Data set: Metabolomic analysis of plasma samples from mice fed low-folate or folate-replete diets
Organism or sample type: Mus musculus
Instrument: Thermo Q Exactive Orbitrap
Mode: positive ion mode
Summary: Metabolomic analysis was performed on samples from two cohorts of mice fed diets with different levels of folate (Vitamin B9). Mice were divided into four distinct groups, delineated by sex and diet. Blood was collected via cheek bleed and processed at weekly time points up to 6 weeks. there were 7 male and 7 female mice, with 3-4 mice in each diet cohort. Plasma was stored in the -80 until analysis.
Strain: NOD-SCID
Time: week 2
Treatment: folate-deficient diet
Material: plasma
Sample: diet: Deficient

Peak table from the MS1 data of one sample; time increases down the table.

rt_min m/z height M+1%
3.91 126.103 8.6e5 -
3.91 137.082 6.6e5 -
3.91 151.098 6.6e5 -
3.91 125.082 5.4e5 -
3.91 153.114 5.1e5 -
3.91 122.071 4.4e5 -
3.91 136.087 3.6e5 -
3.91 87.092 3.5e5 -
3.91 163.098 2.9e5 -
3.91 99.055 2.0e5 -
3.91 178.109 2.0e5 -
3.91 134.071 1.6e5 -
3.91 192.124 1.5e5 -
3.91 177.113 1.2e5 -
3.91 141.077 1.2e5 -
3.91 246.134 8.4e4 -
3.93 111.092 4.2e5 -
3.93 128.118 2.9e5 -
3.93 130.098 1.5e5 -
3.93 99.092 1.3e5 -
3.93 276.180 1.0e5 -
3.95 391.960 1.0e5 -
3.97 102.066 1.2e5 -
3.97 187.004 1.1e5 -
3.97 115.095 1.1e5 -
3.97 89.618 9.7e4 -
3.97 195.069 9.0e4 -
3.97 393.290 8.5e4 -
3.97 689.558 7.5e4 -
3.97 166.123 7.4e4 -
3.99 169.061 6.1e5 -
3.99 160.076 1.4e5 -
3.99 135.067 1.1e5 -
3.99 161.096 9.5e4 -
3.99 356.041 8.7e4 -
3.99 186.076 7.5e4 -
3.99 212.075 7.2e4 -
4.01 253.093 5.8e5 -
4.01 276.196 4.3e5 25
4.01 84.508 2.1e5 -
4.01 187.097 9.0e4 -
4.01 165.102 8.7e4 -
4.01 124.051 7.6e4 -
4.03 231.134 4.6e5 -
4.03 133.052 1.8e5 -
4.03 188.071 1.8e5 -
4.03 212.082 1.5e5 -
4.03 120.066 1.3e5 -
4.03 84.620 1.0e5 -
4.03 180.102 9.9e4 -
4.03 140.071 9.3e4 -
4.03 283.165 7.6e4 -
4.05 206.081 9.7e5 9
4.05 257.981 5.5e5 -
4.05 400.244 3.5e5 26
4.05 265.097 1.6e5 -
4.05 165.055 1.3e5 -
4.05 175.087 1.2e5 -
4.05 318.938 1.0e5 -
4.07 383.217 8.0e5 -
4.07 365.207 4.5e5 28
4.07 261.144 2.5e5 -
4.07 243.134 1.6e5 -
4.07 273.954 1.5e5 -
4.07 156.102 1.4e5 -
4.07 87.511 1.4e5 -
4.07 188.165 1.0e5 -
4.07 210.112 9.1e4 -
4.07 234.185 9.0e4 -
4.07 254.102 8.6e4 -
4.07 247.087 8.4e4 -
4.07 268.104 7.6e4 -
4.07 147.044 7.2e4 -
4.09 313.176 3.4e5 -
4.09 151.087 1.7e5 -
4.09 469.068 1.1e5 -
4.09 89.618 1.0e5 -
4.09 228.123 9.8e4 -
4.09 208.097 7.3e4 -
4.11 224.092 9.3e5 11
4.11 240.142 1.6e5 -
4.11 874.783 1.1e5 -
4.11 280.004 7.4e4 -
4.13 182.081 3.8e5 -
4.13 178.086 3.6e5 -
4.13 836.411 8.7e4 -
4.13 299.007 7.6e4 -
4.14 136.076 8.4e5 9
4.14 227.103 1.7e5 -
4.14 245.113 9.8e4 -
4.14 139.075 8.7e4 -
4.14 229.191 7.5e4 -
4.16 172.097 4.9e5 -
4.16 193.134 2.8e5 -
4.16 255.134 1.7e5 -
4.16 262.201 1.6e5 -
4.16 90.066 1.3e5 -
4.18 257.113 2.9e5 -
4.18 119.082 1.5e5 -
4.18 144.077 7.6e4 -
4.20 290.134 1.6e5 -
4.20 218.082 1.1e5 -
4.20 246.074 1.0e5 -
4.22 97.040 9.4e4 -
4.22 744.553 7.9e4 -
4.22 128.107 7.4e4 -
4.24 103.087 8.2e5 -
4.24 151.098 6.8e5 -
4.24 110.071 5.1e5 -
4.24 101.071 4.8e5 -
4.24 153.114 4.0e5 -
4.24 190.108 2.9e5 -
4.24 138.103 2.7e5 -
4.24 128.118 2.6e5 -
4.24 152.082 2.4e5 -
4.24 84.056 2.4e5 -
4.24 142.098 2.1e5 -
4.24 155.093 1.9e5 -
4.24 167.093 1.8e5 -
4.24 258.108 1.7e5 -
4.24 169.108 1.6e5 -
4.24 191.093 1.5e5 -
4.24 181.108 1.4e5 -
4.24 194.104 1.1e5 -
4.24 280.162 8.4e4 -
4.24 628.537 7.9e4 -
4.24 177.077 7.5e4 -
4.24 338.161 7.3e4 -
4.26 87.092 3.6e5 -
4.26 138.066 2.4e5 -
4.26 153.091 7.6e4 -
4.28 112.051 3.5e5 -
4.28 129.102 7.2e4 -
4.32 195.088 1.6e5 -
4.32 146.118 9.7e4 -
4.32 100.039 7.4e4 -
4.34 100.076 4.9e5 -
4.34 160.097 3.5e5 -
4.34 215.103 1.2e5 -
4.34 206.103 9.7e4 -
4.34 167.107 8.4e4 -
4.34 88.039 7.6e4 -
4.36 126.066 9.5e5 -
4.36 84.508 1.8e5 -
4.36 86.951 1.2e5 -
4.36 154.050 9.8e4 -
4.36 189.123 8.6e4 -
4.38 87.175 9.5e4 -
4.38 830.567 8.2e4 -
4.38 242.113 7.5e4 -
4.38 119.086 7.4e4 -
4.40 271.092 2.4e5 -
4.40 176.156 1.5e5 -
4.40 225.123 8.5e4 -
4.42 176.038 2.9e5 -
4.42 176.080 1.6e5 -
4.42 87.511 1.1e5 -
4.42 90.066 1.1e5 -
4.42 115.075 1.0e5 -
4.42 133.086 7.2e4 -
4.44 176.084 6.3e5 -
4.44 217.118 4.4e5 -
4.44 876.798 1.2e5 -
4.44 195.113 1.1e5 -
4.44 180.077 1.0e5 -
4.44 96.044 9.6e4 -
4.44 91.971 8.2e4 -
4.46 136.062 3.5e5 -
4.46 212.109 1.3e5 -
4.46 130.045 1.0e5 -
4.46 247.111 8.3e4 -
4.46 142.061 7.4e4 -
4.48 192.102 1.2e5 -
4.48 805.554 8.6e4 -
4.50 238.118 1.8e5 -
4.50 296.149 1.6e5 -
4.50 107.070 9.5e4 -
4.50 167.118 9.4e4 -
4.50 89.618 8.7e4 -
4.50 92.008 8.1e4 -
4.52 242.100 5.6e5 -
4.52 212.103 3.0e5 -
4.52 115.087 2.8e5 -
4.52 80.049 1.2e5 -
4.52 216.124 8.4e4 -
4.52 169.122 7.3e4 -
4.54 139.042 1.2e5 -
4.54 112.076 1.1e5 -
4.54 887.563 9.9e4 -
4.54 116.016 8.2e4 -
4.56 90.065 1.1e5 -
4.56 128.954 1.1e5 -
4.58 171.076 7.0e5 -
4.58 177.089 4.2e5 -
4.58 85.028 3.6e5 -
4.58 74.096 1.7e5 -
4.58 220.143 1.4e5 -
4.58 141.077 1.2e5 -
4.58 169.134 1.1e5 -
4.58 167.101 1.0e5 -
